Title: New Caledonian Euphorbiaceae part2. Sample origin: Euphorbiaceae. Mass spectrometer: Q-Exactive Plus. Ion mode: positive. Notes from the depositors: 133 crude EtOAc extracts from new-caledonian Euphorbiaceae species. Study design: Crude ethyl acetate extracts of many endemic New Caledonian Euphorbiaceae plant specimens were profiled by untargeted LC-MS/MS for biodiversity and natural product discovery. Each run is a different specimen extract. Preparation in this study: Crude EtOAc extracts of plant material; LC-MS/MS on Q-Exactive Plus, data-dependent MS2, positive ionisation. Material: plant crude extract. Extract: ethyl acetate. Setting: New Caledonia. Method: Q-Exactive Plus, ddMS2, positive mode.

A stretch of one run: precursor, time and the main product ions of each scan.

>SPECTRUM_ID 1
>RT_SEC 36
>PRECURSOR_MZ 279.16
         m/z      Abund %
     57.0705            5
    126.9298            4
    149.0234          100
    202.9529            4
    219.0580            7
    232.1357            4

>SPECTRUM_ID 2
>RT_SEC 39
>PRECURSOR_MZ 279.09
         m/z      Abund %
     53.7349            5
     56.4122            6
     57.3066            5
     59.1848            6
     60.5355            6
     64.6290           47
     77.8072            5
     91.3946            5
     98.3582            5
    120.7457            5
    129.9483            5
    149.0233          100
    165.7623            5
    172.2785            6
    182.6627            5
    226.6254            7
    258.3641            7
    279.0936           25

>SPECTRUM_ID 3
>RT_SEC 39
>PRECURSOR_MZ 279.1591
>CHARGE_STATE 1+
         m/z      Abund %
     61.9992            4
     71.1003            4
    149.0234          100

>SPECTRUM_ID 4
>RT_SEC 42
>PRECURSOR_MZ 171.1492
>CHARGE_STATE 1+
         m/z      Abund %
     52.0289            6
     55.0548           12
     72.0450           79
     83.0863            9
     89.0713          100
     92.0759            6
    107.1465            8
    171.1490           76

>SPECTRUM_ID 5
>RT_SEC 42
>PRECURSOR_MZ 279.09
         m/z      Abund %
     71.0864            5
    149.0234          100
    150.0277            6
    158.8062            5
    219.0580            6
    279.0927           24

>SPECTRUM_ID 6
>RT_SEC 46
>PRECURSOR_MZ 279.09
         m/z      Abund %
     56.0926            4
     64.5873           14
     64.5910           24
     96.7678            5
    121.2548            4
    149.0234          100
    219.8087            5
    279.0932           23

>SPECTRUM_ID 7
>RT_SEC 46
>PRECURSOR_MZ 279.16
         m/z      Abund %
     71.0861            6
    149.0234          100
    219.0550            5

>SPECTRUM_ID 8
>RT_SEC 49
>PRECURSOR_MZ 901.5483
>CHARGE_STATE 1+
         m/z      Abund %
     69.0706            5
    471.2189            3
    473.1932            5
    499.2130           25
    500.2130            4
    501.2355            4
    517.2238           24
    518.2293            6
    527.2076            5
    529.2240           23
    530.2280            4
    535.2365            6
    545.2189          100
    546.2218           16
    555.2031            8
    561.2151            3
    562.2197            4
    563.2285            5
    573.2137           26
    574.2167            4
    605.2392           11
    606.2443            3

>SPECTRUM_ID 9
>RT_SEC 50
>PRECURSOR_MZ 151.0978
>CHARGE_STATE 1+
         m/z      Abund %
     67.0297           28
     68.0266            4
     68.0330           19
     68.0500           10
     69.0453           19
     82.0655            5
     83.0608            8
     84.0562            5
     93.0450            3
     93.0701            3
     95.0606            4
     95.0857            5
     97.0764            4
    107.0605            3
    109.0642            3
    109.0765           14
    110.0715           53
    111.0793           75
    123.0801            4
    124.0870           16
    134.0710           12
    151.0975          100

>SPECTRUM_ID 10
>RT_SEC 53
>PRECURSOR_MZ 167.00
         m/z      Abund %
     61.0114           31
     62.0192            9
     62.9906            9
     71.9299            7
     72.9376            8
     78.0140           21
     79.0217           47
     88.9531            7
     90.9481           13
    114.9863            7
    115.9643           14
    116.9094           14
    123.9918            7
    134.9198           73
    134.9561            6
    139.0001           17
    141.0161           15
    142.9669           60
    143.9670           18
    150.9512           13
    152.9302           19
    157.0110          100

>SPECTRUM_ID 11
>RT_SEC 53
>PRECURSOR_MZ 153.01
         m/z      Abund %
     61.0114           19
     63.0071           17
     70.9423           15
     71.9300           14
     72.9377           15
     79.0217           40
     90.9482            8
    101.0137           41
    109.0111           65
    110.0189            6
    111.9686           30
    114.0032           12
    118.0163           15
    122.9410            8
    123.0084          100
    129.9791            9
    130.9664           14
    134.9566            6
    139.0003            6
    141.0161           14
    148.9771           18
    150.9508            7

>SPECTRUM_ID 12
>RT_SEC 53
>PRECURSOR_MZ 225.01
         m/z      Abund %
     55.9351           12
     61.0114           15
     62.0191          100
     63.0224            4
     64.0149            7
     71.9299           18
     72.9377            8
     89.9405            5
     90.9481           12
    105.9175            7
    118.9253            9
    134.9562            7
    136.9354            4
    137.0118           22
    146.9960           13
    150.9512            8
    155.0220            8
    155.9745            5
    165.0066           75
    166.0076            6
    178.9452            5
    183.0177            8

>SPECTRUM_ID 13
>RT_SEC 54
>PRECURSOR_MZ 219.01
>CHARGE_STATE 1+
         m/z      Abund %
     61.0113           28
     62.0191            2
     63.0071            5
     79.0218            4
     89.9405            2
     90.9482            2
    133.9595            5
    134.9562           46
    139.0005            4
    140.9958            2
    150.9509           38
    152.9666           19
    157.0110           54
    158.0139           12
    159.0065          100
    168.9617            6
    174.9515            7
    178.9453            9
    192.9621           57
    196.9567            5
    200.9998            5
    219.0096           13

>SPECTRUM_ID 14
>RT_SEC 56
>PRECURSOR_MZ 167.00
         m/z      Abund %
     61.0113           28
     62.0192            5
     62.9905            6
     71.9298            6
     72.9377            6
     78.0141           11
     79.0217           34
     83.9301            5
     88.9530            7
     90.9482           10
    114.9862            6
    116.9094           11
    120.0810            8
    134.9198           62
    139.0003           17
    141.0160           15
    142.9669           54
    143.9669           13
    149.0237            6
    150.9512            6
    152.9302           15
    157.0109          100

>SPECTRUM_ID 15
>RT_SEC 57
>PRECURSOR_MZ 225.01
         m/z      Abund %
     55.9351           11
     61.0114           12
     62.0192          100
     64.0149            6
     71.9299           17
     72.9377           10
     90.9481           12
    105.9173            6
    118.9251           10
    119.0015            5
    134.9562            8
    136.9355            6
    137.0117           26
    146.9957           13
    150.9514            7
    151.9591            5
    155.0220           11
    155.9749            5
    165.0066           89
    165.0549            6
    166.0077            6
    183.0167            9

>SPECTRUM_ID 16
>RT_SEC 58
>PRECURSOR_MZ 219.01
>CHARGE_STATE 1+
         m/z      Abund %
     61.0113           23
     63.0071            3
     79.0216            3
    132.9588            2
    133.9593            2
    134.9563           25
    139.0001            3
    140.9966            3
    150.9513           18
    152.9668           10
    157.0110           57
    158.0142           11
    158.9536            6
    159.0066          100
    168.9619            3
    174.9518            6
    178.9452            3
    187.0015            1
    192.9620           43
    196.9562            2
    200.9996            6
    219.0100           11

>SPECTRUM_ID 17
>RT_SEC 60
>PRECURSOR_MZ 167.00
         m/z      Abund %
     61.0113           23
     62.9904            4
     71.9297            5
     72.9375            5
     78.0140            9
     79.0217           21
     88.9529            8
     90.9482            8
    107.0857            4
    114.9862            4
    116.9095            8
    120.0804            6
    125.1072            4
    134.9197           45
    139.0001           16
    141.0160           15
    142.9668           41
    143.9670            9
    149.0231            5
    150.9513            5
    152.9303           14
    157.0109          100

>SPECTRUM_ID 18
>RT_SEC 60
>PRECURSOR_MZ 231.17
         m/z      Abund %
     55.0549            6
     61.0113            3
     73.0655            1
     83.0498            3
     85.9802            4
     96.0811            2
    101.0600            5
    114.0915          100
    115.0948            3
    131.1178           20
    170.9557            1
    213.1595           13
    214.1441            5
    214.1626            1
    231.1703            1

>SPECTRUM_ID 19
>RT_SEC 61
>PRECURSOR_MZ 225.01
         m/z      Abund %
     55.9351           11
     61.0114           13
     62.0191           97
     63.9957            9
     63.9995            8
     64.0150            7
     71.9299           17
     72.9378            8
     90.9481           12
    105.9171            7
    118.9252           10
    119.0013            6
    134.9562            9
    137.0117           33
    146.9957           16
    150.9513            6
    151.9588            6
    155.0223           11
    165.0066          100
    165.0547            6
    166.0081            7
    183.0173           10

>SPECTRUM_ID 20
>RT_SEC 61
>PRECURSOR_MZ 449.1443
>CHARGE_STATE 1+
         m/z      Abund %
     57.9286            3
     71.0495           14
     85.0287           14
    123.0439           15
    139.0387            6
    147.0440            3
    151.0389          100
    181.0498            4
    303.0862           15

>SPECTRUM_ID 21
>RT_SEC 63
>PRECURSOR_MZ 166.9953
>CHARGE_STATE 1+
         m/z      Abund %
     61.0113           24
     62.9905            4
     71.9298            5
     72.9376            4
     78.0138            7
     79.0217           25
     88.9530            8
     90.9481            7
    107.0858            5
    116.9095            8
    120.0809            4
    134.9197           42
    139.0000           15
    141.0159           17
    142.9668           43
    143.9669           13
    149.0237            7
    149.0596            4
    150.9510            4
    152.9302           14
    157.0109          100
    166.9946           16

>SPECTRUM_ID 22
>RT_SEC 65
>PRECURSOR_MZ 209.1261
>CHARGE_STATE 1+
         m/z      Abund %
     61.0111            3
     62.0192            4
     79.0218            3
     81.0696            3
    134.9195           15
    149.0600            6
    152.9296            3
    167.9537           12
    174.9846            3
    184.9695            4
    185.9280           40
    185.9641           25
    186.9266            5
    186.9382            3
    203.9382          100
    209.1261           48

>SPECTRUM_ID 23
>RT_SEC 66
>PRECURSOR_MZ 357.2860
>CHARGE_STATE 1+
         m/z      Abund %
     64.8918            3
     69.0704            2
     96.0812           15
    113.1076            4
    114.0915           96
    115.0948            2
    131.1179           34
    209.1647           24
    210.1482            2
    226.1909            9
    227.1751          100
    228.1590            2
    228.1789            4
    244.2016           52
    245.2047            3
    322.2488           12
    339.2750           13
    340.2587           32
    341.2615            2
    357.2856           42

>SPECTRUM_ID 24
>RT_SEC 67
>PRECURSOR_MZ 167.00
         m/z      Abund %
     61.0114           22
     62.9904            4
     71.9298            4
     72.9377            4
     78.0138            6
     79.0217           24
     88.9530            8
     90.9482            6
     97.0081            4
    107.0857            4
    116.9095            8
    120.0808            6
    123.0054            3
    134.9198           45
    139.0002           19
    141.0157           15
    142.9669           37
    143.9670           12
    149.0231            5
    149.0597            3
    152.9302           12
    157.0109          100

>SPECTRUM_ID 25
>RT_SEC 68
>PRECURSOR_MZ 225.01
         m/z      Abund %
     55.9351           15
     61.0113           13
     62.0191          100
     63.0225            6
     64.0148            3
     71.9298           14
     72.9375            8
     87.9070            4
     89.9404            3
     90.9480           10
    118.9250           14
    134.9561            7
    137.0117           31
    146.9958           19
    150.9509            6
    155.0223           12
    155.9744            8
    165.0066           97
    165.0546            7
    166.0082            7
    178.9454            4
    183.0169           12

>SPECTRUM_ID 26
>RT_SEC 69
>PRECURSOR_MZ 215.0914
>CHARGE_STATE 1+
         m/z      Abund %
     55.0548            6
     64.0421           17
     71.0134            5
     81.0704           59
     83.0495            8
     93.0702            7
     95.0861           10
     97.0288            8
    105.0701           14
    109.0650          100
    121.0647            4
    123.0805           16
    133.0648           42
    135.0803            2
    137.0597           23
    149.0595            3
    151.0753           79
    152.0788            3
    161.0595           24
    172.9521            5
    179.0703           31
    197.0803            5

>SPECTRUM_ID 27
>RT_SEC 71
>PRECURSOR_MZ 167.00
         m/z      Abund %
     61.0112           23
     71.9297            5
     72.9376            5
     78.0137            4
     79.0216           19
     88.9528            7
     90.9480            6
     93.0700            5
     97.0079            4
    116.9090            8
    120.0806            6
    123.0054            4
    125.1071            4
    134.9196           41
    139.0001           19
    141.0158           19
    142.9667           35
    143.9666            9
    149.0228            8
    149.0595           11
    152.9303           12
    157.0107          100

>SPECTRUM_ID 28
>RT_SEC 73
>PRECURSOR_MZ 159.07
         m/z      Abund %
     55.9351           81
     57.0342            6
     70.9585            5
     72.9377           13
     73.9455            7
     78.9975            8
     88.9688           13
     89.9403            7
     90.9481           18
     97.0079           17
    105.9350            4
    106.9922           43
    107.9507           17
    113.9638            9
    114.9717           12
    117.9350            8
    125.0026           44
    125.9611            9
    128.9508          100
    135.9453           47
    146.9612           31
    153.9558           18

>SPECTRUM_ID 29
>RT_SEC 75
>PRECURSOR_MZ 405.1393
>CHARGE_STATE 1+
         m/z      Abund %
     85.0289            6
     95.0496           23
    123.0442           35
    125.0238           26
    139.0390           13
    151.0388          100
    165.0545            6
    167.0338           69
    169.0502            4
    193.0497           22
    211.0599           38
    235.0605            4
    288.1802            4
    401.0487            4

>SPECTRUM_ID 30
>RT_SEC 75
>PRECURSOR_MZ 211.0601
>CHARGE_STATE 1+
         m/z      Abund %
     67.0548            4
     95.0495          100
     96.0528            4
     97.0288           11
    109.0650            2
    121.0285            1
    123.0078            5
    123.0442           34
    124.0473            1
    125.0234           61
    126.0267            3
    137.0596            3
    141.0184            2
    141.0547            2
    147.0440            2
    149.0231            1
    151.0389           98
    152.0424            5
    165.0547            2
    167.0338            8
    169.0493            6
    175.0388            1

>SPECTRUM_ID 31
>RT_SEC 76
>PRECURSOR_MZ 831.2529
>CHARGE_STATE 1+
         m/z      Abund %
     64.0458            9
    185.0419            9
    195.0263           35
    196.0298            3
    233.0420           35
    234.0450            1
    255.0844            3
    265.0681           41
    266.0710            1
    357.0789            2
    427.1209          100
    428.1242           10

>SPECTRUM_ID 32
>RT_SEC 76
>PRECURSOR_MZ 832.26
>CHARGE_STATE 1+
         m/z      Abund %
    185.0421           10
    195.0265           43
    196.0300            4
    233.0180            1
    233.0420           39
    234.0456            6
    255.0846            3
    265.0683           45
    266.0716            7
    357.0796            3
    427.1212          100
    428.1246           30
    429.1282            3

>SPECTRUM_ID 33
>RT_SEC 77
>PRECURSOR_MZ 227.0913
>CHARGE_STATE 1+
         m/z      Abund %
     59.0499           15
     71.0498           25
     81.0341           23
     95.0497           32
     97.0653           13
    109.0288           20
    121.0651           23
    123.0442           22
    125.0233           17
    125.0600           13
    127.0392           11
    139.0390          100
    141.0547           52
    149.0597           52
    151.0388           15
    151.0756           12
    155.0341           33
    167.0037           16
    167.0702           21
    177.0544           24
    181.0492           29
    195.0655           21

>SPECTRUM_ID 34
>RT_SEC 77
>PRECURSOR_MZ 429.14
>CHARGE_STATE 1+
         m/z      Abund %
     63.9927           17
    179.0314           14
    181.0470            4
    185.0418           20
    191.0325            2
    195.0263           10
    196.0297            5
    203.0524           11
    213.0344            6
    223.0588            8
    233.0419           11
    234.0451           15
    235.0557            5
    239.0496            4
    249.0728            5
    265.0682           10
    266.0721           10
    267.0840           55
    268.0880            4
    273.0951           14
    385.1486           14
    429.1362          100

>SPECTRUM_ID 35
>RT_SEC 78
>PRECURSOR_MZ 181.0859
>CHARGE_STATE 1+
         m/z      Abund %
     84.9602            3
     91.0546            3
     93.0703           12
    103.0545            1
    111.0444            3
    121.0650            8
    139.0391            6
    149.0598          100
    150.0630            4
    151.0392            2
    152.9514            1
    157.0109            1
    165.0545            2
    166.0625            4
    181.0858           18

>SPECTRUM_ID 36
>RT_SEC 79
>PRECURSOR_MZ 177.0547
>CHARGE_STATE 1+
         m/z      Abund %
     55.0186           11
     64.0479            5
     79.0548            5
     91.0547           19
     93.0703           28
     95.0495            7
     98.9758            4
    103.0546           34
    105.0453            3
    105.0702           39
    107.0495            8
    109.0287          100
    109.0652            6
    121.0650           46
    128.9511            4
    131.0493           26
    132.9608            3
    133.0649           14
    135.0441            3
    149.0598           35
    159.0441           22
    177.0546           25

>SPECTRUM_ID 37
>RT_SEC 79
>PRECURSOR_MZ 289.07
         m/z      Abund %
    102.0918            3
    111.0080            2
    123.0443          100
    124.0466            3
    135.0441            3
    139.0390           26
    145.0286            3
    151.0392            5
    159.0443            2
    163.0389           38
    164.0428            2
    187.0387            6
    197.0601            2
    205.0492            7
    225.0543            2
    243.0652            1
    245.0443           10

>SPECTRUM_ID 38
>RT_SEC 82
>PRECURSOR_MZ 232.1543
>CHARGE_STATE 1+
         m/z      Abund %
     55.0549            4
     69.0705            4
     83.0495            2
     96.0811            5
     97.0652            2
    101.0600            6
    114.0915          100
    115.0757            3
    115.0950            3
    132.1018           19
    214.1436           24
    215.1469            1

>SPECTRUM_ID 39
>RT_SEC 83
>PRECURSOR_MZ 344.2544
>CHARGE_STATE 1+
         m/z      Abund %
     69.0705            1
     79.0219            1
     89.0601            8
     96.0810            5
    101.0600            2
    114.0915          100
    115.0948            3
    131.1179           15
    133.0857            3
    214.1432            3
    226.1915            1
    227.1751           31
    228.1594           13
    228.1794            1
    244.2016           11
    326.2436           13
    327.2260           12

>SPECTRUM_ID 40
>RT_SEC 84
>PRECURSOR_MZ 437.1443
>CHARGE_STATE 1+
         m/z      Abund %
     57.0341            9
     69.0341            6
     71.0497           66
     75.0445            4
     85.0289           74
    111.0441            3
    123.0442           78
    129.0547            8
    139.0389          100
    140.0421            5
    147.0440           21
    151.0388            7
    163.0389           26
    165.0545           22
    177.0546            5
    181.0494           15
    189.0543            6
    205.0494           17
    207.0652            7
    231.0651           13
    249.0754            9
    273.0756            4

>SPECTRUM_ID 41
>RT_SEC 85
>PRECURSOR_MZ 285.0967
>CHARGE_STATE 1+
         m/z      Abund %
     55.0184            8
     69.0341           32
    107.0493            5
    111.0443           14
    121.0648           14
    135.0440           46
    139.0389           36
    149.0596            8
    151.0389           61
    161.0596           11
    163.0388           49
    165.0546            5
    177.0545           41
    179.0702            6
    181.0494          100
    185.0594           12
    189.0546           30
    203.0701           29
    205.0494           56
    231.0650           95
    232.0683            6
    249.0753           14

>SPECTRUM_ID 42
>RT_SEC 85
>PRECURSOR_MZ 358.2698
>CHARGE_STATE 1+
         m/z      Abund %
     63.9732            6
     69.0703            3
     96.0812           11
    113.1075            4
    114.0915          100
    115.0754            4
    123.0440            7
    124.0477            4
    131.1178            3
    132.1020           16
    147.0443            3
    205.0492            7
    206.0529            8
    209.1648           17
    227.1752           37
    228.1592           85
    229.1624            4
    245.1857           43
    322.2483            7
    340.2592           17
    341.2426           24
    358.2697           28

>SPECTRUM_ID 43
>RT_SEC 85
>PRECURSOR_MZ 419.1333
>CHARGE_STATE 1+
         m/z      Abund %
     69.0341           16
    111.0443            4
    123.0442          100
    124.0473            4
    135.0441            3
    139.0389           23
    147.0439           18
    151.0389           12
    163.0388           23
    165.0546           13
    175.0387            7
    177.0545            4
    189.0545            6
    193.0496           10
    203.0705            4
    205.0495           14
    207.0651            3
    217.0501            3
    231.0650           18
    249.0754            9
    285.0750            5
    303.0862            3

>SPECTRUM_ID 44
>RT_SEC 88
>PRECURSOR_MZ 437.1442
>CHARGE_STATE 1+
         m/z      Abund %
     57.0343            5
     69.0340            3
     71.0497           74
     85.0289           70
    111.0442            3
    123.0441           79
    129.0546            6
    135.0446            3
    139.0388          100
    140.0427            4
    147.0439           27
    151.0393            5
    163.0393           21
    165.0550           23
    177.0545            5
    181.0497           19
    203.0702            3
    204.1478            4
    205.0496           15
    207.0651           17
    231.0651           16
    249.0747            6

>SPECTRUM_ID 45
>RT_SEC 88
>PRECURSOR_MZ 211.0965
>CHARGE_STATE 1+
         m/z      Abund %
     95.0495           13
    105.0699            6
    109.0651           87
    123.0439            5
    123.0805            5
    125.0235           42
    133.0650            8
    137.0597          100
    138.0630            7
    147.0441           15
    151.0391            6
    151.0753           30
    153.0543            7
    162.0671            8
    165.0912           12
    169.0853            4
    178.0626            9
    179.0700           12
    187.9165           10
    193.0859           11
    205.9264            8
    211.0961           14

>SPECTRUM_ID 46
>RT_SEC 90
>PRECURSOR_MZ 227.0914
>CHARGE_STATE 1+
         m/z      Abund %
     71.0132           11
     93.0703           13
     97.0288            5
    111.0441           12
    111.0805            5
    114.0917            5
    117.0699            4
    123.0443            5
    125.0234            4
    137.0598           10
    139.0090            4
    139.0392           20
    139.0753           12
    163.0752          100
    165.0907           23
    166.0080            5
    167.0038           28
    167.0703           11
    181.0856            5
    203.9382            4
    209.0806           59
    227.0905           18

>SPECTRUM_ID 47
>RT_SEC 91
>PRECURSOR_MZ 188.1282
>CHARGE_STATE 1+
         m/z      Abund %
     67.9370            2
     79.0219           16
     83.0862            3
     88.0220           22
     90.9482            2
    114.0915          100
    137.0115           10
    144.9471           22
    151.0118            2
    160.9518            3
    165.0063           15
    169.9741            2

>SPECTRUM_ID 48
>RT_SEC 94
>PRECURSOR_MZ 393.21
         m/z      Abund %
     57.0707            1
     71.0861            1
    117.0834            1
    149.0235           12
    150.0266            8
    176.0829            1
    179.0943            1
    266.1836           16
    273.0280            2
    305.7469            1
    329.9353            1
    335.7729            1
    393.2089          100

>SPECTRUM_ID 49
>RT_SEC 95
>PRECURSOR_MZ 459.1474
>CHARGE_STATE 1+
         m/z      Abund %
    151.0366            6
    158.9736            2
    169.9656            2
    203.0526            7
    209.0422           36
    215.9711            4
    216.9785            6
    221.0422           15
    234.9897           32
    249.0054            2
    253.0681           77
    254.0709            6
    263.9720            2
    265.0682           12
    273.0942           54
    297.0943          100
    298.0987            6
    313.0007           16
    331.0110            5
    340.9955            9
    415.1203            6
    459.1485           17

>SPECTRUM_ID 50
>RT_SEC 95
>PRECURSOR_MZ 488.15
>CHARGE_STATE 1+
         m/z      Abund %
     93.0315            4
    151.0393            2
    185.0422           26
    186.0453            3
    189.0520            2
    195.0265           13
    203.0528            2
    233.0421           34
    234.0453            6
    245.0631            2
    247.0609            3
    251.0526            7
    255.0838            4
    265.0682          100
    266.0716           20
    293.0630           18
    294.0670            5
    325.0893           59
    326.0929           16
    327.0946            2
    427.1211            4
    488.1446            3

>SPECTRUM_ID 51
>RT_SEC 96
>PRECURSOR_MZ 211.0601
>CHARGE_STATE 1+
         m/z      Abund %
     67.0547            2
     81.0704            1
     91.0547            1
     95.0496           46
     96.0529            1
     97.0286            3
    109.0287            2
    109.0651            3
    113.0598            3
    119.0491            1
    123.0078            7
    123.0442           16
    125.0234          100
    126.0270            4
    137.0596            4
    141.0183            2
    141.0549            2
    151.0389           36
    152.0424            1
    165.0546            3
    167.0338            5
    169.0497            2

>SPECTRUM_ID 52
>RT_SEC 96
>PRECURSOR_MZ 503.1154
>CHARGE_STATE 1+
         m/z      Abund %
     98.9759            5
    158.9972            5
    167.0018            5
    185.0119           23
    201.0078           13
    203.0228           28
    213.0082            4
    219.0175          100
    237.0046            3
    237.0276           67
    237.0494            3
    239.0233            4
    255.0184            4
    255.0540            5
    289.0269            4
    297.0284           16
    299.0431           10
    315.0388           47
    323.0432            3
    325.0219            4
    329.0541            4
    333.0477            3

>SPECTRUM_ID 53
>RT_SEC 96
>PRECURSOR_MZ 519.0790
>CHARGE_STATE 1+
         m/z      Abund %
    107.0494            9
    149.0595           13
    165.0547           15
    169.9664           13
    174.9690            9
    186.9688            9
    198.9689           10
    200.9849            8
    210.9688           31
    215.9711            9
    216.9795           16
    222.9691            9
    228.9795            9
    234.9897          100
    239.0004           18
    249.0056           10
    263.9712           14
    264.9783           17
    277.0013           34
    313.0004           57
    331.0114           20
    340.9955           24

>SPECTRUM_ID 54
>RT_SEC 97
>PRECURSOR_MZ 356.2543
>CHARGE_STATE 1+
         m/z      Abund %
     69.0705            2
     85.0653           13
     96.0812            8
    112.0761            1
    113.0600           10
    113.1078            3
    114.0916          100
    115.0949            2
    131.1179           11
    166.1229            2
    190.1223            6
    207.1494            2
    208.1331           21
    209.1369            1
    226.1907            3
    227.1753           13
    228.1595            2
    244.2016            6
    338.2434            2

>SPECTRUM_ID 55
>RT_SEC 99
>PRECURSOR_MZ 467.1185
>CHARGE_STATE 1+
         m/z      Abund %
     69.0342           27
     71.0497           91
     85.0289          100
    111.0444            4
    129.0545            6
    135.0443            5
    139.0388           33
    149.0231            8
    153.0177           23
    165.0183            4
    167.0339            6
    177.0192            4
    183.0281            4
    195.0105            4
    195.0279           27
    219.0284            7
    245.0440           21
    247.0603            5
    263.0546           14
    275.0553           17
    303.0501            4
    317.0661            4

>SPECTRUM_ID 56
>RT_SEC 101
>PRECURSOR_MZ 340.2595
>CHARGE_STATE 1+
         m/z      Abund %
     63.9298            8
     63.9336            6
     69.0704           17
     73.0653            1
     79.0548            4
     96.0812           76
     97.0655            2
    113.1076           33
    114.0915           81
    115.0756            4
    132.1023            1
    139.0393            3
    209.1647          100
    210.1494            1
    210.1685            4
    226.1914           10
    227.1751           49
    228.1593           10
    228.1790            2
    322.2485           27
    323.2523            1
    340.2592           58

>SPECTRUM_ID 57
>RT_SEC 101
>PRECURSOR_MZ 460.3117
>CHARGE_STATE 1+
         m/z      Abund %
     89.0601          100
    133.0858           31
    201.1762            3
    205.0474           25

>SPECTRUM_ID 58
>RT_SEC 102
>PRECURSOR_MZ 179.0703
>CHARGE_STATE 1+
         m/z      Abund %
     61.0107            6
     64.0332            3
     72.9377            2
     79.0217            6
     81.0703            3
     89.9400            2
     90.9478            2
     91.0548            2
    105.0703            4
    119.0492            6
    133.0648            5
    134.9560           36
    147.0439          100
    148.0472            5
    150.9508           22
    151.0753            7
    152.9666           10
    157.0108            8
    161.0595            8
    168.9615            4
    174.9848            7
    179.0704           27

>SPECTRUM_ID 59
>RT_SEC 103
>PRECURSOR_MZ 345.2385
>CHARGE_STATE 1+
         m/z      Abund %
     55.0549            1
     63.9868           13
     69.0704            2
     83.0495            1
     96.0810            6
     97.0648            1
    101.0602            3
    113.1076            1
    114.0915          100
    115.0753            2
    115.0949            1
    132.1018           14
    137.0595            8
    195.1489            2
    214.1428            2
    227.1760           10
    228.1591           57
    229.1623            1
    245.1852           13
    285.0542            5
    327.2272           22

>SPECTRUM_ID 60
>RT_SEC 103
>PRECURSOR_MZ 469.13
         m/z      Abund %
    123.0440            5
    155.0700            9
    181.0494          100
    195.0266            7
    210.8242            5
    230.8124            5
    233.0413           20
    265.0672           22
    278.1322            6
    293.3156            6
    317.0843           38
    343.9760            6
    457.4851            6
    469.1315           47

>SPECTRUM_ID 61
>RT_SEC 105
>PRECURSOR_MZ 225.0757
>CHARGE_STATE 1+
         m/z      Abund %
     62.0193            6
     93.0704            6
     95.0495           69
     96.0528            3
    119.0496            9
    121.0650            5
    123.0443           26
    137.0119            8
    146.9962            4
    147.0439            6
    151.0390           87
    151.0752           19
    152.0426            4
    162.0676            5
    165.0068           21
    165.0546          100
    165.0909            8
    166.0585            4
    167.0701            8
    168.0781            7
    175.0393            5
    193.0854            6

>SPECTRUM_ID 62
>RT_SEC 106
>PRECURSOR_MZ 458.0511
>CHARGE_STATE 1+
         m/z      Abund %
     55.9350            4
    107.0492            4
    165.0545            5
    169.9666            6
    183.9820            5
    187.9766            6
    191.9712            6
    215.9717           19
    216.9791           12
    234.9899           75
    239.9719            6
    249.0060           16
    263.9715           14
    277.9848            4
    313.0004          100
    328.9709            4
    331.0121           28
    345.0258           14
    346.9840            4
    367.0093            4
    374.9794            5
    392.9846            3

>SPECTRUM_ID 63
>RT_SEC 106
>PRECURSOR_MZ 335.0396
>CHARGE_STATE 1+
         m/z      Abund %
     95.0131           13
    111.0078           11
    125.0232            9
    137.0234           11
    141.0182           31
    153.0181           62
    179.0339           17
    191.0346           11
    195.0293           28
    205.0491           14
    215.0331           29
    215.1276           47
    216.1313           11
    217.0502           22
    233.0446           19
    243.0285           76
    245.0444           17
    261.0387           37
    271.0236           40
    289.0339          100
    317.0300           28
    335.0388           14
